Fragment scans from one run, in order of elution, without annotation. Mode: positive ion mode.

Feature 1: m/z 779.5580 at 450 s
- abundant, above 50% of base peak: 184.0729
- low abundance, below 15%: 724.4917, 721.4607, 697.4653, 389.2929, 387.2822, 301.1476, 185.0753, 158.0375

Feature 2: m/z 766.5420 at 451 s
- abundant, above 50% of base peak: 184.0718
- less abundant, 15-50%: 185.0767
- low abundance, below 15%: 762.5922, 627.5416, 186.0801, 146.9791

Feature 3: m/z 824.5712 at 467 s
- abundant, above 50% of base peak: 184.0726
- less abundant, 15-50%: 146.9819
- low abundance, below 15%: 697.4745, 646.4780, 645.4790, 568.2232, 478.3344, 411.2894, 332.0068, 326.2718, 221.0764, 186.0768, 135.0795, 105.0693

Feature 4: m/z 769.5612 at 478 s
- abundant, above 50% of base peak: 184.0727
- low abundance, below 15%: 760.5797, 631.5558, 629.5508, 627.5234, 626.5262, 625.5054, 396.1619, 185.0723

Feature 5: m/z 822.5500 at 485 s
- abundant, above 50% of base peak: 184.0733
- low abundance, below 15%: 737.4883, 724.4956, 721.4846, 639.4391, 479.3242, 478.3162, 233.0880, 185.0759, 146.9818, 124.9980, 124.9624, 114.0412

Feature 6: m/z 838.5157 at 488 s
- abundant, above 50% of base peak: 184.0750
- less abundant, 15-50%: 651.5411
- low abundance, below 15%: 782.5770, 780.5388, 721.4756, 653.5654, 649.5168, 599.4991, 597.4826, 294.2245, 260.0688, 185.0727, 135.1171, 124.9972

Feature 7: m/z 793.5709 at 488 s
- abundant, above 50% of base peak: 184.0718
- less abundant, 15-50%: 653.5472
- low abundance, below 15%: 782.5657, 771.4744, 758.5613, 654.5497, 651.5415, 651.5035, 495.3816, 479.2592, 267.2060, 185.0814, 181.0258, 146.9853

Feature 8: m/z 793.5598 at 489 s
- abundant, above 50% of base peak: 184.0739
- less abundant, 15-50%: 651.5429
- low abundance, below 15%: 791.5601, 782.5673, 654.5404, 653.5595, 352.2915

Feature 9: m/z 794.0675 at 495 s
- abundant, above 50% of base peak: 184.0730
- low abundance, below 15%: 782.5624, 780.5690, 773.5112, 760.5999, 721.4804, 654.5583, 653.5059, 652.5465, 597.4594, 185.0733, 155.9551

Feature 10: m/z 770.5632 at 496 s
- abundant, above 50% of base peak: 184.0709
- low abundance, below 15%: 770.5556, 760.5767, 756.5439, 628.5474, 575.5074, 185.0742, 146.9844

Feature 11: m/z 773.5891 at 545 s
- abundant, above 50% of base peak: 184.0717
- less abundant, 15-50%: 385.2723, 185.0751
- low abundance, below 15%: 628.5480, 342.3053, 341.3084, 203.1779, 159.1170

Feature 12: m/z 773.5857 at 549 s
- abundant, above 50% of base peak: 184.0743
- less abundant, 15-50%: 385.2750
- low abundance, below 15%: 629.5517, 185.0753

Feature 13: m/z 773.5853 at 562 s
- abundant, above 50% of base peak: 184.0737
- low abundance, below 15%: 392.2865, 385.2739, 185.0742

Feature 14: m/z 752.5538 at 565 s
- abundant, above 50% of base peak: 184.0718
- less abundant, 15-50%: 146.9817
- low abundance, below 15%: 697.4823, 571.4681, 549.4807, 390.3014, 389.3210, 362.2738, 313.2475

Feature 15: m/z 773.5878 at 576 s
- abundant, above 50% of base peak: 184.0735
- low abundance, below 15%: 385.2737, 185.0774, 146.9830

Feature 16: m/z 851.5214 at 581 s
- abundant, above 50% of base peak: 283.9971
- less abundant, 15-50%: 551.5019, 549.4973, 322.0135, 305.9775, 284.9985, 268.0015, 184.0726
- low abundance, below 15%: 560.2060, 552.5068, 324.0204, 283.9403, 282.0024, 269.0022

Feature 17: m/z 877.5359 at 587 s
- abundant, above 50% of base peak: 283.9977, 268.0044
- less abundant, 15-50%: 577.5156, 576.5035, 322.0108, 305.9777
- low abundance, below 15%: 599.5009, 578.2535, 562.2353, 325.0044, 313.2774, 285.0030, 269.0124, 263.2343

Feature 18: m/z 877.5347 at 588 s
- abundant, above 50% of base peak: 283.9975, 268.0078
- less abundant, 15-50%: 305.9784, 284.9991
- low abundance, below 15%: 599.4940, 577.5110, 575.5006, 325.0026, 323.0256, 322.0121, 313.2779, 286.0088, 269.0055, 184.0733

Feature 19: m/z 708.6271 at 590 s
- abundant, above 50% of base peak: 184.0731
- low abundance, below 15%: 468.2791, 370.3416, 369.3567, 267.0023, 261.2485, 257.2095, 215.1421, 185.0768, 185.0518, 175.1523, 161.1305

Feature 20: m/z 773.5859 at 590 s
- abundant, above 50% of base peak: 184.0708
- less abundant, 15-50%: 385.2723, 185.0773
- low abundance, below 15%: 631.5633, 573.4783, 389.3033, 342.3109, 307.2946, 260.2202, 180.0397, 164.0105, 131.0870, 119.0858, 104.8769

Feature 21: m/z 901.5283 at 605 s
- abundant, above 50% of base peak: 284.0012, 184.0723
- less abundant, 15-50%: 268.0041, 185.0794
- low abundance, below 15%: 732.5332, 627.5390, 605.4874, 506.2296, 483.0430, 324.9725, 305.9820, 284.9948, 269.0003, 159.1182

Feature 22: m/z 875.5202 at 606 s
- abundant, above 50% of base peak: 283.9960
- less abundant, 15-50%: 322.0088, 268.0013
- low abundance, below 15%: 578.5189, 577.5152, 576.4987, 575.5054, 522.2386, 324.0320, 286.0165, 284.9997, 281.9969, 184.0727, 121.0766

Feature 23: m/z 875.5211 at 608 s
- abundant, above 50% of base peak: 283.9978
- less abundant, 15-50%: 322.0205, 268.0053
- low abundance, below 15%: 578.2560, 577.5226, 576.5034, 575.5060, 313.2748, 285.0003, 281.9811, 269.0013, 266.9946, 213.1123, 184.0727

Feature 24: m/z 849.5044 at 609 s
- abundant, above 50% of base peak: 283.9972
- less abundant, 15-50%: 551.5056, 549.4818, 268.0000, 184.0717
- low abundance, below 15%: 552.5096, 550.5024, 478.3264, 355.0819, 322.0145, 285.0019, 281.9883, 269.0019, 265.9821

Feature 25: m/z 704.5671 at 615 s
- abundant, above 50% of base peak: 184.0751
- low abundance, below 15%: 339.2742, 335.2187, 185.0773

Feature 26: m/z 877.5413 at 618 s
- abundant, above 50% of base peak: 283.9982, 268.0035
- less abundant, 15-50%: 599.5117, 576.5001, 305.9792, 270.0042, 184.0726
- low abundance, below 15%: 578.5322, 575.4910, 562.2593, 522.2425, 284.9985, 265.9948, 135.1136

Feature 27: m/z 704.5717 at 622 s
- abundant, above 50% of base peak: 184.0728
- less abundant, 15-50%: 335.2194
- low abundance, below 15%: 369.3509, 356.0418, 185.0705, 147.1241

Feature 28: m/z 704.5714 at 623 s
- abundant, above 50% of base peak: 184.0750
- less abundant, 15-50%: 335.2206
- low abundance, below 15%: 369.3387, 355.0634, 341.0151, 333.2032, 299.0631, 287.2747, 197.0081, 185.0753, 138.0009, 124.9988, 121.1021, 119.0838

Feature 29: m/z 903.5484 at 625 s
- abundant, above 50% of base peak: 184.0736
- less abundant, 15-50%: 284.0032
- low abundance, below 15%: 627.5364, 589.4868, 577.5295, 575.5296, 479.3349, 478.3376, 339.2809, 325.0072, 305.9785, 268.0057, 239.2375, 163.1512

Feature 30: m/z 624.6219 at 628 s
- abundant, above 50% of base peak: 622.0274
- less abundant, 15-50%: 623.0301, 539.9990, 264.2710
- low abundance, below 15%: 393.9722, 282.2783, 265.2707

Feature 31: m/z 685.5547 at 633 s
- abundant, above 50% of base peak: 317.2093
- less abundant, 15-50%: 685.5587
- low abundance, below 15%: 384.2642, 369.3503, 319.2281, 318.2104, 317.1386, 243.2069, 215.1732, 175.1490, 147.1192

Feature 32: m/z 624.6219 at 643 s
- abundant, above 50% of base peak: 622.0316, 264.2678
- less abundant, 15-50%: 623.0388, 282.2774, 265.2711, 252.2746
- low abundance, below 15%: 621.9391, 558.0197, 540.0004, 477.9927, 477.9540, 283.2838, 266.2794, 264.2250

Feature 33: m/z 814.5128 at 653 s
- abundant, above 50% of base peak: 184.0738
- less abundant, 15-50%: 146.9818
- low abundance, below 15%: 757.5430, 756.5639, 755.5488, 754.5248, 695.4639, 571.4665, 467.1479, 415.0386, 185.0756, 184.0399, 163.9958, 137.1324

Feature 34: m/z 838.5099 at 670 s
- abundant, above 50% of base peak: 184.0730
- less abundant, 15-50%: 780.5479
- low abundance, below 15%: 835.6044, 834.6003, 783.5541, 782.5748, 781.5510, 722.4837, 721.4673, 599.5192, 597.4904, 441.2559, 185.0641, 146.9796

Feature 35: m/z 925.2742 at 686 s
- abundant, above 50% of base peak: 371.0997, 355.0677
- less abundant, 15-50%: 446.1230, 445.1146, 430.0858, 429.0834, 373.0935, 372.0935, 360.0160, 357.0592, 356.0793, 299.0571, 297.0772, 223.0713

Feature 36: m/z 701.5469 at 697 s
- abundant, above 50% of base peak: 333.2038
- less abundant, 15-50%: 701.5453, 335.2229, 334.2048, 184.0739
- low abundance, below 15%: 371.3459, 370.3575, 369.3492, 324.2630, 223.0613, 167.1255, 133.0514, 121.1002, 107.0847

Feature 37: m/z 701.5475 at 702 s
- abundant, above 50% of base peak: 333.2027
- less abundant, 15-50%: 701.5535, 334.2064
- low abundance, below 15%: 335.2170

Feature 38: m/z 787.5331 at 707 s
- abundant, above 50% of base peak: 124.0880
- less abundant, 15-50%: 663.4550, 184.0728, 123.0902
- low abundance, below 15%: 785.5646, 784.5878, 701.5415, 665.4586, 664.4706, 664.4219, 608.4138, 607.3912, 551.3181, 125.0905

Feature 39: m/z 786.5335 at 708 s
- abundant, above 50% of base peak: 184.0733, 124.0866
- less abundant, 15-50%: 664.4534, 663.4574, 125.0835
- low abundance, below 15%: 701.5627, 665.4664, 607.3904, 552.3350, 551.3250, 496.2656, 495.2671, 333.2094, 122.0978

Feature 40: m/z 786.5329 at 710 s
- abundant, above 50% of base peak: 184.0741, 124.0876
- less abundant, 15-50%: 664.4514, 663.4517, 607.3873, 551.3274
- low abundance, below 15%: 702.5661, 701.5557, 608.3890, 495.2600, 185.0806, 146.9813, 125.0923, 123.0939

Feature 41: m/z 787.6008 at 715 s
- abundant, above 50% of base peak: 184.0722
- less abundant, 15-50%: 124.0836
- low abundance, below 15%: 703.5600, 702.5667, 701.5396, 585.5206, 186.0691, 185.0790, 130.1538

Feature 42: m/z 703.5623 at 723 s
- abundant, above 50% of base peak: 703.5695, 335.2197
- less abundant, 15-50%: 336.2254, 333.2048
- low abundance, below 15%: 701.5522, 335.1631, 334.2115

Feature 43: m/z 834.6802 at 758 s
- abundant, above 50% of base peak: 184.0715
- less abundant, 15-50%: 834.6768
- low abundance, below 15%: 832.5842, 780.5536, 773.4963, 721.4724, 648.5060, 506.3713, 356.0697, 355.0717, 239.0897, 225.0461, 185.0781, 146.9775

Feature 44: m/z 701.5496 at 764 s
- abundant, above 50% of base peak: 333.2038
- less abundant, 15-50%: 701.5460, 334.2055
- low abundance, below 15%: 545.1270, 336.2110, 335.2219, 333.1424, 317.2021, 299.0595, 287.2799, 184.0842, 109.1009

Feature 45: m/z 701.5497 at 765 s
- abundant, above 50% of base peak: 333.2029
- less abundant, 15-50%: 701.5515, 334.2082
- low abundance, below 15%: 184.0680

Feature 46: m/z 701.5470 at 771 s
- abundant, above 50% of base peak: 333.2030
- less abundant, 15-50%: 701.5467, 334.2080

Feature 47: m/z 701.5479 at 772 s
- abundant, above 50% of base peak: 333.2019
- less abundant, 15-50%: 701.5434, 334.2056
- low abundance, below 15%: 335.2110

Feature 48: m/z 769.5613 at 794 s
- abundant, above 50% of base peak: 184.0735
- low abundance, below 15%: 767.6047, 766.5331, 761.5463, 760.5813, 759.5668, 758.5744, 756.5413, 754.5292, 721.4548, 627.5336, 597.4953, 185.0748

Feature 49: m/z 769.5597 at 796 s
- abundant, above 50% of base peak: 184.0732
- less abundant, 15-50%: 758.5760
- low abundance, below 15%: 756.5712, 754.5267, 722.4908, 628.5414, 627.5289

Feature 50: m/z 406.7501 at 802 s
- abundant, above 50% of base peak: 335.1638
- less abundant, 15-50%: 337.1677, 336.1657, 334.1644, 333.1506, 185.0086, 184.0714, 163.0140, 124.9978, 86.0944
- low abundance, below 15%: 355.1892, 351.1593, 189.0036, 174.9869

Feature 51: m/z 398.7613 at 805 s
- abundant, above 50% of base peak: 337.2041
- less abundant, 15-50%: 339.2168, 338.2059, 331.2115, 319.1923, 163.0165, 133.9690, 115.9568
- low abundance, below 15%: 314.2032, 313.2038, 184.0738, 164.0151, 132.9740, 86.0962

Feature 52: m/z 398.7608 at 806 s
- abundant, above 50% of base peak: 337.2025
- less abundant, 15-50%: 355.2132, 338.2130, 331.2153, 319.1929, 184.0746, 163.0134, 133.9725, 125.0007, 115.9595
- low abundance, below 15%: 339.2052, 320.1967, 256.0082, 181.0309

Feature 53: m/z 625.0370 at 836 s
- abundant, above 50% of base peak: 622.0333
- less abundant, 15-50%: 623.0350, 540.0089
- low abundance, below 15%: 558.0200, 477.9891, 393.9706

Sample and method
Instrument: maXis
Study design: Blood samples from antibiotic-treated mice were profiled by mass spectrometry.
Run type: blank
Method: maXis qTOF
Dataset: Antibiotic Mice blood 2.11.19
MassIVE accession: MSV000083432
